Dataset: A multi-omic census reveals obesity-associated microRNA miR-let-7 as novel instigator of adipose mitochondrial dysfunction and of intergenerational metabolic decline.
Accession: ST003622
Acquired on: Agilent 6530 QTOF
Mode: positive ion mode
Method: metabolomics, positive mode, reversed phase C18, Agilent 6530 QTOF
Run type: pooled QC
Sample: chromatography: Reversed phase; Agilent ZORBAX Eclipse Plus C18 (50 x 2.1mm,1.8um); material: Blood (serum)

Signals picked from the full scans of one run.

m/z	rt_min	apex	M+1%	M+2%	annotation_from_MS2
582.861	8.32	3.0e3	-	-
178.121	8.32	2.7e3	-	-
718.840	8.32	2.2e3	-	-
331.208	8.36	4.4e3	-	-
458.283	8.40	4.1e3	45	-
689.493	8.40	1.9e3	-	-
915.415	8.40	1.8e3	52	-
667.481	8.40	1.8e3	63	-
567.300	8.40	1.7e3	-	-
85.102	8.44	5.7e3	-	-
447.346	8.44	5.6e3	37	-
335.222	8.44	3.0e3	-	-
894.488	8.44	2.6e3	55	30
419.316	8.48	7.1e5	29	5	Bis(3,5,5-trimethylhexyl) phthalate, C26H42O4 [M+H]+
127.148	8.48	1.3e4	-	-	C9H19+
293.175	8.48	9.5e3	-	-	C17H25O4+
71.086	8.48	8.3e3	-	-
623.454	8.48	2.2e3	-	-
149.023	8.52	2.3e4	-	-
275.164	8.52	1.5e4	-	-
391.285	8.52	3.9e3	38	-
703.476	8.52	2.4e3	-	-
422.325	8.56	4.7e3	-	-
579.427	8.56	2.5e3	43	-
435.329	8.56	2.4e3	-	-
601.443	8.56	2.1e3	77	-
368.425	8.64	1.6e4	27	-
276.168	8.64	2.9e3	-	-
557.415	8.64	2.3e3	55	-
150.027	8.64	2.3e3	-	-
352.337	8.64	2.3e3	32	-
535.398	8.64	2.1e3	-	-
471.272	8.64	2.0e3	-	-
456.301	8.68	1.7e3	-	-
468.417	8.72	7.4e3	-	-
383.206	8.72	3.7e3	-	-
426.314	8.72	2.4e3	-	-
456.310	8.72	1.9e3	-	-
147.983	8.76	2.7e3	-	-
722.504	8.76	2.5e3	-	-
435.335	8.76	2.5e3	-	-
195.124	8.76	2.2e3	-	-
663.453	8.76	2.1e3	-	-
105.954	8.79	1.4e4	-	-
144.982	8.80	1.1e5	-	-
406.203	8.80	5.1e3	-	-
101.075	8.81	1.2e4	-	-
413.314	8.81	1.7e3	-	-
128.151	8.82	2.0e3	-	-
146.980	8.82	4.7e4	-	-
59.061	8.82	2.6e3	-	-
944.995	8.82	1.9e3	-	-
598.625	8.82	1.8e3	-	-
433.331	8.83	3.6e4	-	-
122.093	8.83	4.1e3	-	-
407.213	8.83	1.7e3	-	-
407.206	8.83	1.7e3	-	-
103.956	8.84	3.0e4	-	-
103.131	8.84	2.8e3	-	-
452.517	8.84	2.7e3	43	-
294.179	8.84	2.0e3	-	-
136.054	8.84	1.8e3	-	-
766.530	8.84	2.3e3	-	-
274.270	8.84	1.8e3	-	-
145.985	8.87	6.7e3	-	-
349.238	8.87	2.4e3	-	-
159.024	8.87	2.1e3	-	-
943.991	8.87	8.9e3	-	-
425.218	8.87	3.3e3	-	-
263.077	8.87	2.9e3	-	-
959.965	8.87	2.3e3	-	-
716.549	8.87	1.8e3	65	-
403.233	8.88	2.6e3	-	-
360.341	8.88	1.7e3	-	-
425.213	8.91	4.0e3	-	-
672.524	8.91	3.0e3	41	-
983.714	8.91	2.2e3	66	-
434.334	8.95	1.1e4	-	-
480.235	8.95	4.3e3	-	-
443.306	8.95	4.0e3	-	-
405.299	8.95	3.6e3	-	-
182.190	8.95	2.9e3	-	-
628.497	8.95	2.7e3	39	-
393.297	8.95	1.8e3	-	-
455.305	8.96	5.0e3	-	-
485.192	8.96	4.0e3	29	-
584.473	8.96	3.9e3	44	-
261.132	8.96	3.0e3	-	-
997.693	8.96	3.5e3	73	59
540.446	8.96	3.3e3	-	-
57.071	8.96	2.7e3	-	-
452.392	9.00	5.5e3	-	-
408.367	9.00	4.9e3	-	-
496.419	9.00	4.7e3	-	-
364.341	9.00	4.1e3	-	-
501.374	9.00	2.6e3	47	-
341.358	9.10	1.8e3	-	-
417.299	9.14	4.3e3	31	-
327.192	9.14	2.3e3	-	-
102.128	9.26	2.9e4	-	-	C6H16N+
